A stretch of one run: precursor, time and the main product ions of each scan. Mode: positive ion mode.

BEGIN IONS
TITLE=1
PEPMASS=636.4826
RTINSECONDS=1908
117.0859 57
262.2004 11
270.7076 18
283.2604 72
284.2657 23
289.2343 11
291.2179 69
292.2139 18
300.2259 16
309.2513 20
311.3036 100
312.3095 18
349.2601 62
350.2763 21
351.2844 11
367.2766 21
369.3683 75
405.3118 24
407.3041 84
408.2933 16
424.3304 14
425.3182 19
427.4072 16
429.2796 12
465.3414 44
470.3623 10
523.3761 30
540.4179 21
591.3663 14
598.4724 16
599.4697 11
617.4308 11
618.4730 14
619.5007 47
620.5232 28
634.4697 30
END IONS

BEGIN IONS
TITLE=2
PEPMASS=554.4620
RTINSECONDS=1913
133.0858 7
269.2439 3
283.1768 9
297.2089 2
299.2912 18
321.2575 3
327.1996 68
328.2092 6
329.2120 2
339.2697 4
340.2670 4
343.3174 16
344.3271 4
371.2178 4
405.3557 3
449.3854 6
457.3676 17
458.3661 10
493.3984 6
537.4357 100
538.4388 32
539.4241 11
551.4892 2
551.6237 5
552.5468 4
END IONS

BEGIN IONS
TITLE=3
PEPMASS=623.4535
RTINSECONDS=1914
101.0541 14
111.1123 13
117.0891 30
133.0844 100
177.1130 14
265.1616 41
269.2834 11
283.1836 11
295.6855 17
309.1939 34
311.2509 14
313.3076 89
314.3142 16
327.2062 14
341.7773 20
342.2768 14
353.2174 43
357.3338 59
358.3348 15
363.7863 10
371.2278 10
397.2382 30
419.3723 15
441.2719 14
463.3959 14
485.2926 14
494.2913 17
502.8149 21
503.3114 14
507.4245 11
591.3611 10
614.9308 24
615.4378 23
623.4558 21
END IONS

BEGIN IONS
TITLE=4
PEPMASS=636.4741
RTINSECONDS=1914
115.0714 12
117.0896 92
118.0913 14
262.1938 39
283.2628 53
284.1385 18
291.2200 76
292.2222 26
297.2757 13
309.2053 17
311.3075 51
312.3064 12
313.3096 35
349.2570 100
353.2389 12
357.3271 21
367.2704 16
369.3766 42
397.2382 12
407.3019 100
408.3005 12
463.3603 14
465.3435 72
466.3564 20
482.3726 12
523.3761 27
541.3984 16
619.5543 24
620.5287 15
634.4333 25
634.6180 18
END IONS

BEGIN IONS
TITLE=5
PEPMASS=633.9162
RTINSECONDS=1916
117.0850 66
133.0862 28
262.1391 31
291.2108 100
292.2203 18
309.2122 29
311.1981 14
311.3198 25
313.3135 32
349.2566 77
353.2328 22
357.3372 20
367.2707 16
369.3747 37
397.2406 13
407.2986 92
408.3000 24
424.3152 20
425.3117 21
465.3474 68
466.3387 18
482.3486 16
523.3864 28
540.4056 21
541.3894 16
581.4183 22
598.4489 16
619.5399 36
625.4180 14
631.4597 17
END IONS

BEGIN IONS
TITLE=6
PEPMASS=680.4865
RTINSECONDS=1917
95.0793 21
97.0956 12
109.0965 28
111.1091 30
117.0852 22
133.0850 82
265.1665 29
274.1695 20
283.1712 17
295.2969 16
295.6874 27
296.1847 13
297.2740 28
309.1865 36
317.7069 14
327.2053 12
339.3251 50
340.3251 20
353.2173 26
354.7857 19
355.2794 19
376.7992 30
377.2903 11
383.3544 53
384.3528 23
397.2449 20
427.3779 13
538.3389 17
538.8231 12
546.8356 35
547.3384 27
671.9724 65
672.4797 62
672.9762 22
680.4885 100
END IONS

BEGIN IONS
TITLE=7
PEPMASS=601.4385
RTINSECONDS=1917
97.0941 13
111.1140 12
117.0872 34
133.0845 100
265.1622 37
283.1761 14
289.2374 11
309.1893 35
311.2296 11
313.3053 80
314.3124 23
327.2029 13
341.7748 14
353.2179 41
354.2167 14
355.2178 10
357.3331 54
358.3331 22
371.2316 12
397.2436 28
398.2503 12
415.2459 14
419.3720 12
441.2640 28
459.2896 11
472.2909 14
485.3054 10
547.3290 14
591.3650 21
592.9348 10
599.4570 30
END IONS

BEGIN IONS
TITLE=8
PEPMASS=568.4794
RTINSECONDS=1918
97.0949 4
111.1210 2
119.0891 3
271.2637 5
272.2484 2
283.2650 2
285.1931 3
297.2781 3
301.2700 100
302.2755 24
311.2756 2
315.3009 5
319.2791 4
327.2019 3
359.3117 19
360.3197 6
371.2227 13
372.2272 4
377.3163 2
378.3197 4
417.3549 8
418.3608 2
435.3709 3
439.3447 2
493.4137 2
551.4459 28
552.4454 10
553.4230 7
566.4556 5
566.5967 13
568.4849 17
END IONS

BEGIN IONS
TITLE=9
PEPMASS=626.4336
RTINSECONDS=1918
111.1219 12
117.0886 44
131.0614 10
133.0855 100
265.1654 18
269.2816 12
281.0503 11
283.1767 13
283.2492 12
285.0138 13
299.0611 29
309.1896 49
310.1906 13
311.2219 16
313.3064 69
314.3117 26
327.2057 14
341.7828 11
353.2153 31
355.0678 100
356.0637 25
357.3340 48
358.3418 17
371.1024 95
371.2246 12
372.0998 33
397.2492 22
415.2546 15
429.0857 24
441.2786 15
445.1212 20
446.1140 11
503.3109 16
615.4501 21
623.9567 15
624.4686 11
END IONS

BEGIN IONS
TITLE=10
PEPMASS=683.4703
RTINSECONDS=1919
95.0790 19
97.0960 21
109.0978 24
111.1142 27
117.0883 35
123.1116 10
133.0842 100
134.0910 11
254.1480 10
265.1631 19
274.1761 14
295.2949 18
295.6880 20
297.2768 34
309.1848 16
327.2034 11
339.3254 40
340.3238 14
353.2126 21
354.7836 13
376.7999 11
383.3505 34
384.3518 11
397.2402 17
441.2632 10
546.8358 15
547.3427 23
667.4938 12
671.9673 23
672.4714 57
672.9679 25
674.4601 13
680.4697 25
680.9877 73
681.4863 32
683.4727 23
END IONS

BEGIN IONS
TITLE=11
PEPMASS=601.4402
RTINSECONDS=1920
133.0836 45
265.1655 28
283.1721 12
309.1876 39
310.1954 14
311.2428 13
313.3094 100
314.3125 21
327.2033 10
341.7702 13
342.2736 10
353.2184 54
357.3359 68
358.3387 14
397.2434 37
415.2440 11
419.3736 11
441.2783 17
459.2770 12
463.3950 10
472.2926 10
481.3000 11
485.2972 11
547.3318 12
573.3467 10
591.3582 19
592.9295 10
593.4193 9
601.4367 9
END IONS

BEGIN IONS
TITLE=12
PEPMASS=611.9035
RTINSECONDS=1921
101.0540 16
107.0479 10
117.0803 11
133.0837 11
262.1260 16
271.2632 24
283.1724 10
283.2683 17
309.1850 25
309.2744 35
310.2835 21
313.3031 35
315.2926 100
316.3018 24
327.2014 11
353.2159 19
354.2149 13
355.0775 33
356.0728 11
357.3388 24
371.0924 10
371.2310 11
397.2449 19
415.2473 59
421.3612 16
441.2674 10
453.2177 12
491.7436 12
585.2860 13
592.4423 11
595.4729 36
596.4623 20
597.4480 29
609.3653 23
609.5790 13
END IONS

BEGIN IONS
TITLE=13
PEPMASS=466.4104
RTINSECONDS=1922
111.1011 4
117.0865 4
151.1110 4
177.0998 3
283.1732 14
284.1018 3
297.2760 8
299.2892 7
300.3028 5
301.2807 4
309.2829 4
323.2600 3
343.3140 8
357.2944 4
361.3311 3
363.3967 4
364.3064 4
365.2829 3
366.3723 4
380.1422 5
380.3246 3
381.2336 4
401.0179 4
405.3403 3
406.3560 6
413.2490 3
418.3959 5
427.3844 4
432.2965 4
448.9637 4
449.3812 100
450.0113 3
450.3851 35
451.3782 8
464.3098 5
464.4122 9
END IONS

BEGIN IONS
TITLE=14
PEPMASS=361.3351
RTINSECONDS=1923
47.9825 31
94.0581 24
98.0473 64
105.0519 42
107.0537 36
111.1426 80
117.0595 15
121.0976 58
122.0445 58
156.0842 54
203.9243 37
258.2013 78
273.1375 59
282.2347 41
302.2605 36
315.2941 68
316.1889 53
329.2198 54
341.2646 47
342.0229 98
344.2218 39
346.6693 22
347.3882 20
358.2046 10
359.0032 37
359.3494 100
END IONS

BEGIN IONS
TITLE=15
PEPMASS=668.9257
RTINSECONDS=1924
95.0837 15
117.0880 8
133.0867 16
262.1349 23
265.1664 14
283.2634 100
284.1361 14
284.2631 33
287.2579 12
292.7241 10
295.2975 16
297.2757 19
309.1938 17
311.2944 83
313.2974 17
339.3219 26
345.2977 10
353.2100 30
357.2966 9
365.2470 11
383.3331 23
384.3298 11
387.2556 12
409.1762 12
409.2722 13
483.3634 10
534.4044 9
572.3782 9
611.3030 14
653.4668 11
660.4310 12
665.5989 11
666.5802 12
END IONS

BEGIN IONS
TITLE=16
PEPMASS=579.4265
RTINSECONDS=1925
89.0526 10
117.0898 25
131.0677 13
133.0846 79
177.1116 17
265.1636 35
269.2757 11
283.1745 17
289.2323 10
309.1928 42
310.1929 15
311.2175 10
313.3069 100
314.3150 21
327.2023 20
353.2186 47
354.2250 16
357.3380 66
358.3421 15
371.2217 11
397.2457 43
398.2480 12
419.3694 15
441.2625 19
450.2825 19
450.7645 10
459.2863 15
485.2983 12
503.3020 17
547.3237 23
564.3533 10
END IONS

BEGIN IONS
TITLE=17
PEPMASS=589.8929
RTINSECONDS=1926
101.0575 29
117.0891 37
133.0807 38
271.2353 27
291.2399 50
309.1879 34
309.2527 29
313.3170 99
327.1994 42
353.2325 41
357.3389 47
401.3513 27
436.1938 30
447.2446 35
451.3306 35
545.4854 40
552.4174 28
556.3766 31
570.4510 71
571.4755 69
572.4353 58
573.3914 35
583.2766 29
585.2672 29
587.3470 28
587.5062 100
END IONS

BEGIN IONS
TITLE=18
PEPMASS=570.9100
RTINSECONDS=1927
89.0491 25
111.1155 20
133.0919 32
271.2636 92
272.2591 15
276.1881 23
281.2330 18
283.1584 17
301.2633 83
302.2706 58
309.1936 16
315.2893 48
316.2874 41
327.2106 25
329.3017 14
336.2254 17
359.3155 25
371.2355 100
372.2216 26
375.2999 18
417.3572 41
418.3669 19
436.3767 15
493.4513 16
507.3339 17
516.3718 20
533.4272 17
535.4427 24
538.5059 16
539.4518 19
551.4504 74
552.4601 84
553.4352 43
554.4330 28
555.4026 33
568.4945 55
END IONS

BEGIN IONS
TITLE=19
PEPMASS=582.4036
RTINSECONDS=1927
111.1187 21
117.0890 25
133.0856 100
255.2338 21
265.1672 33
283.1651 32
309.1952 39
313.3091 90
314.3149 37
327.1997 20
333.1889 21
334.1913 18
353.2215 54
357.3388 63
358.3314 30
371.2205 32
377.2129 29
397.2392 38
441.2822 18
450.2681 18
485.3041 20
503.3007 30
507.4223 18
547.3351 22
548.3488 17
END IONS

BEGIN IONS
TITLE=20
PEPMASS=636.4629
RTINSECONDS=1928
95.0800 35
97.0954 30
109.1002 38
111.1145 28
115.0747 25
117.0901 88
133.0847 78
265.1615 47
283.2585 18
291.2110 49
309.1902 57
311.2966 20
327.1972 18
339.3231 100
340.3295 20
349.2566 46
353.2143 65
354.7864 16
371.2250 31
383.3504 68
384.3558 18
397.2410 42
407.2965 49
441.2634 21
465.3467 26
485.2885 19
494.2901 37
502.8144 48
503.3102 29
523.3822 25
564.3595 16
591.3516 41
627.9391 55
628.4525 28
END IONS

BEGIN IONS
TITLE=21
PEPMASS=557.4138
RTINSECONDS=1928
89.0522 20
111.1105 12
117.0884 20
131.0666 15
133.0848 100
177.1164 11
265.0395 13
265.1647 20
269.2734 8
283.1714 23
309.1906 46
313.3063 69
314.3172 18
327.1990 13
353.2196 45
357.3336 57
371.2274 10
397.2436 27
398.2294 10
419.3712 11
441.2603 14
459.2790 10
485.3089 12
503.3099 20
529.3269 11
547.3315 29
548.3382 8
554.5377 10
555.5486 10
END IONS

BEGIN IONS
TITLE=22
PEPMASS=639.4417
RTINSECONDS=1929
97.0967 23
109.0983 23
111.1128 31
117.0884 87
133.0850 100
262.1960 11
265.1605 25
283.1819 11
283.2568 12
291.2156 31
295.2992 10
295.6895 12
309.1991 23
311.2926 15
327.1976 14
339.3253 42
340.3276 23
349.2548 18
353.2146 26
371.2303 11
383.3508 32
384.3532 11
397.2455 22
407.2943 18
441.2633 13
465.3434 14
494.3037 16
494.8045 17
495.2969 12
502.8137 20
503.3152 17
627.9446 14
628.4468 23
635.3734 15
636.4348 13
636.9619 20
END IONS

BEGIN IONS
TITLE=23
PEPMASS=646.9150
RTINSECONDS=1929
95.0755 46
117.0929 34
133.1352 26
262.1339 85
284.1410 44
284.7055 26
291.2382 29
295.2857 31
307.2549 35
309.1956 98
311.1768 35
327.2036 38
339.3405 69
353.2271 66
354.2050 34
365.1560 82
367.2615 27
383.3737 41
397.2529 70
409.2072 36
425.2394 26
441.2418 33
453.1880 33
455.3459 31
459.2807 57
460.2881 36
523.3414 32
591.4415 28
629.3093 32
633.4446 31
640.3515 26
644.4807 100
END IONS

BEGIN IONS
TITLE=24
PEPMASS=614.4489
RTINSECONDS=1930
95.0792 39
97.0975 30
111.1165 24
117.0856 28
133.0855 100
265.1625 83
283.1722 38
285.2811 65
295.2979 25
309.1911 72
327.2014 39
329.3022 61
330.3026 21
339.3209 76
340.3252 24
353.2136 69
371.2284 33
383.3473 89
384.3522 28
397.2439 48
398.2497 25
415.2535 56
441.2685 32
472.2812 46
503.3137 27
547.3304 25
591.3608 40
595.4681 67
596.4885 27
597.4622 22
608.3925 27
612.5037 68
END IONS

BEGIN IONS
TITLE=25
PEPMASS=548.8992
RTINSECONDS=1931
101.0580 2
105.0579 5
109.0934 2
175.1010 2
260.1070 2
276.1722 3
294.3078 2
296.3317 7
297.1781 2
297.2836 16
298.3365 15
302.1358 2
309.1690 3
314.2319 4
320.2117 3
329.3360 2
335.2314 3
358.4296 2
386.3093 2
403.2753 3
411.3981 3
430.3419 2
442.3352 2
474.3617 3
490.3820 2
516.4447 2
528.3831 16
529.3673 4
530.3849 5
531.3838 4
534.4412 2
545.3130 2
545.4762 3
545.8427 2
546.3944 100
547.3937 64
END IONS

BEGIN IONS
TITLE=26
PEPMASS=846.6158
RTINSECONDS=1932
95.0860 14
97.0973 14
117.0830 16
163.0874 10
283.1684 14
290.2388 15
292.2160 13
297.2221 11
300.7116 12
304.6957 13
307.2667 20
309.1988 14
313.7202 12
316.3673 15
318.1897 15
343.3027 12
351.2615 15
354.2971 12
357.7561 10
394.7663 11
408.8212 15
411.2270 11
453.1890 10
453.7977 12
456.2594 10
465.3257 11
470.3200 11
502.2984 15
577.4742 11
619.4136 10
631.6042 13
648.3914 19
704.4783 12
822.6168 10
830.6140 15
846.6085 100
END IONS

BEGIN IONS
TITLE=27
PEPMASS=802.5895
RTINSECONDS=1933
101.0546 9
103.0356 17
104.0375 1
117.0810 3
133.0824 2
263.2601 1
265.1577 3
279.1504 2
291.7387 2
292.2231 2
292.7167 2
298.2258 1
306.7322 3
307.2400 2
313.3055 5
314.3133 1
344.2997 2
350.7656 3
351.2607 1
357.3128 3
358.3365 2
359.7763 2
367.2216 2
455.2839 1
472.3203 2
473.3110 1
517.3087 1
530.3436 2
552.4437 2
561.3152 4
562.2924 1
785.5597 8
786.5728 5
786.8520 1
787.5571 3
802.5845 100
END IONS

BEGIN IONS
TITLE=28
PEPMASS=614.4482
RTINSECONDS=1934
89.0540 28
95.0784 54
97.0956 35
109.0980 22
111.1128 44
117.0848 21
131.0705 22
133.0830 100
265.1600 67
274.1659 20
277.2894 31
283.1740 24
295.2934 43
295.6918 21
309.1890 100
317.6974 20
327.2019 35
339.3218 91
340.3286 27
353.2158 76
371.2216 35
383.3514 74
384.3629 21
397.2433 73
415.2561 35
427.3681 26
441.2705 39
459.2833 26
480.8013 31
481.3018 22
503.3068 23
547.3264 26
591.3588 36
608.3763 33
612.5011 24
END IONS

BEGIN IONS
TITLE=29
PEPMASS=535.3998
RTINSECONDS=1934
89.0529 11
97.0967 13
111.1138 10
117.0872 22
133.0841 100
141.1589 10
265.1662 17
269.2802 10
283.1761 17
284.3315 29
298.3499 23
299.3498 9
309.1912 45
310.1976 8
313.3070 50
314.3188 12
327.1975 18
353.2196 33
357.3360 47
358.3467 9
397.2555 28
406.2461 22
406.7406 12
415.2551 15
441.2554 8
459.2786 20
463.4096 9
485.2910 13
503.2953 25
504.3129 9
533.4028 12
END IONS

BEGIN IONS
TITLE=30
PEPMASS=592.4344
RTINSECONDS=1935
97.0966 29
109.0989 15
111.1130 31
117.0827 19
133.0838 100
265.1633 33
277.2861 14
283.1807 25
295.2919 25
309.1951 41
309.7143 13
327.2067 31
339.3206 83
340.3231 14
353.2185 55
371.2339 15
383.3537 37
395.3282 17
397.2503 35
398.2416 17
441.2618 30
450.2788 20
458.7739 20
485.2882 13
503.3115 30
504.3185 14
529.3326 18
547.3364 28
590.3893 14
END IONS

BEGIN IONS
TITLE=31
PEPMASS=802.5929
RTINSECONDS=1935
101.0527 12
102.0583 3
103.0372 18
104.0390 4
264.1302 2
278.1011 2
291.7054 4
292.7149 3
306.7336 3
313.3050 2
321.7415 2
323.1756 3
329.2870 3
350.7448 4
357.3109 5
359.7820 4
367.1859 2
379.8017 7
409.3350 3
411.2452 4
455.2759 5
456.2281 3
465.3327 3
499.2932 3
535.4125 2
540.3976 4
561.3276 3
571.3640 2
593.9118 2
619.3953 2
718.5183 2
784.6480 2
785.5721 6
786.5631 10
787.6014 6
802.5861 100
END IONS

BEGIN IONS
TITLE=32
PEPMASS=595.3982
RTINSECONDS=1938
95.0792 41
97.0980 35
101.0586 19
109.0951 30
111.1121 40
133.0859 100
265.1559 20
277.2769 16
283.1745 28
295.3057 15
309.1856 46
310.1984 16
327.2098 26
339.3220 56
340.3248 20
353.2197 39
354.2173 21
383.3497 48
384.3582 15
397.2408 44
398.2470 23
399.2614 15
414.3448 15
437.2311 16
459.3000 17
503.2987 20
547.3587 21
548.3443 16
591.3548 25
592.3788 20
END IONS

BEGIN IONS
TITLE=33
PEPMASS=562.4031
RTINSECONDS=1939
91.0485 3
95.0800 3
107.0855 3
109.0935 6
137.0456 3
265.0520 7
277.2174 3
278.1183 3
291.2454 4
292.2440 3
295.2250 16
296.2176 2
296.3027 2
304.1441 3
307.2694 2
309.2791 14
310.3016 4
316.1935 3
366.3131 2
407.3544 3
414.2516 3
416.2730 2
434.3029 5
435.2912 2
489.3901 3
499.3991 2
500.3465 5
516.3879 6
518.4373 3
526.4049 4
544.3860 100
545.3859 31
546.3885 6
546.6928 2
547.3753 3
560.4227 6
END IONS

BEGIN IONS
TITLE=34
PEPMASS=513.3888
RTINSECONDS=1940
89.0500 23
117.0871 20
133.0849 92
265.1532 20
283.1776 30
307.2675 22
309.1836 46
310.1891 16
313.3051 72
314.3102 16
327.2019 65
333.1824 26
353.2202 24
355.2402 18
355.3156 16
357.3434 88
371.2347 20
375.1995 25
375.3456 20
397.2572 36
415.2496 30
416.2937 15
419.4027 19
421.2366 20
441.2722 20
459.2795 37
503.3142 100
504.3314 23
511.4010 29
END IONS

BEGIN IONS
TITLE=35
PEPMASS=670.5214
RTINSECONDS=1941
101.0625 1
103.0351 22
133.0774 2
279.1652 2
283.2608 5
284.2701 2
287.2554 10
288.2582 2
292.7125 3
297.1843 1
301.2683 1
309.2156 2
311.2971 2
313.3056 13
314.3102 2
323.1793 5
345.2939 3
357.3341 9
358.3350 1
363.3124 1
367.2040 1
383.2314 3
384.2390 1
385.2343 2
403.3405 2
429.2334 12
430.2400 2
459.3076 1
551.4695 1
595.4857 1
607.4539 2
653.4860 29
654.4911 10
655.4965 4
668.6088 6
670.5148 100
END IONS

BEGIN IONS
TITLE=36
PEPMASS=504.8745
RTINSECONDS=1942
95.0849 27
109.1153 27
121.0544 24
135.1149 26
255.2343 34
264.1753 24
278.1729 83
281.2359 28
283.3244 25
296.1650 47
297.2717 61
304.1871 36
305.2604 31
323.2621 38
324.2498 25
342.2008 27
346.3690 39
352.2574 33
353.2810 33
377.2658 28
379.1781 30
384.2399 29
388.2903 27
404.2781 39
406.3192 28
423.3234 25
429.3698 30
434.5024 24
446.3608 34
463.3994 33
468.2402 31
471.3427 24
484.4103 33
502.3573 28
502.4491 36
503.3234 100
END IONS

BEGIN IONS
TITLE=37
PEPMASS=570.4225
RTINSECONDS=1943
95.0808 30
109.1014 17
111.1148 48
117.0881 15
125.1270 12
131.0625 13
133.0826 100
265.1629 31
283.1724 23
285.2804 15
295.2974 12
309.1890 57
327.2025 21
329.3014 22
339.3230 65
340.3275 13
353.2103 58
354.2149 12
371.2326 59
383.3470 45
397.2444 44
398.2699 12
413.3354 11
415.2563 17
428.2522 28
441.2817 20
459.2863 23
503.3047 18
547.3289 33
551.4276 16
568.4568 22
END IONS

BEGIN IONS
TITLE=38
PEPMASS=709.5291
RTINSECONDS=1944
101.0511 25
115.0711 21
117.0899 26
267.1813 19
270.7014 19
283.2642 46
291.2142 98
297.2657 23
300.2394 40
309.2184 35
310.2143 24
313.7643 22
321.8191 20
323.2855 25
328.7528 21
341.3206 19
342.7558 20
349.2550 91
361.2124 18
368.2643 19
407.2996 100
408.2924 19
411.3934 18
455.3321 27
465.3548 47
466.3495 32
482.3844 20
486.3329 32
521.3916 19
523.3798 28
541.4304 30
545.3887 19
598.4362 19
706.4894 77
707.4859 86
709.5241 52
END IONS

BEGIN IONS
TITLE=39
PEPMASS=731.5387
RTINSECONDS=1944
115.0758 19
117.0836 81
133.0857 34
283.1731 17
285.7049 18
291.2091 52
295.2565 21
299.2479 16
299.7259 23
311.2720 21
326.2601 22
337.7680 16
341.3396 73
349.2581 100
350.2605 17
357.7841 33
365.2589 33
383.2622 17
395.2590 18
400.2832 16
407.2932 59
423.3016 29
424.3297 46
441.2917 21
444.8221 16
448.3462 24
458.3235 20
465.3290 32
523.3883 29
540.4100 23
639.4570 16
646.4445 19
698.5042 16
728.5362 44
729.5523 71
731.5469 43
END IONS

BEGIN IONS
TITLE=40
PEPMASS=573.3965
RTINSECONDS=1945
97.1008 54
109.0961 45
111.1146 45
133.0848 66
283.1780 25
299.1561 27
309.1978 48
310.2004 17
327.1819 19
340.3339 27
353.2310 27
371.2244 100
372.2333 24
377.2097 22
383.3473 27
384.3719 50
393.2073 23
397.3000 20
425.3509 37
425.4883 18
437.2233 31
457.2968 21
459.2836 24
503.3169 19
529.3306 66
553.4577 22
554.4376 24
555.4046 17
558.3519 19
569.3245 36
570.4448 42
571.3818 29
571.4860 27
END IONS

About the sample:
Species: Bacillus velezensis
Mass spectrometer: micrOTOF-Q II
Preparation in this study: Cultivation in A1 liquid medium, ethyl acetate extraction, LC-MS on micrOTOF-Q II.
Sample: material: culture extract; medium: A1 liquid medium; extract: ethyl acetate
Project: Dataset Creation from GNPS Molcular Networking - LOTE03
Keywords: Marine, Bacteria
Accession: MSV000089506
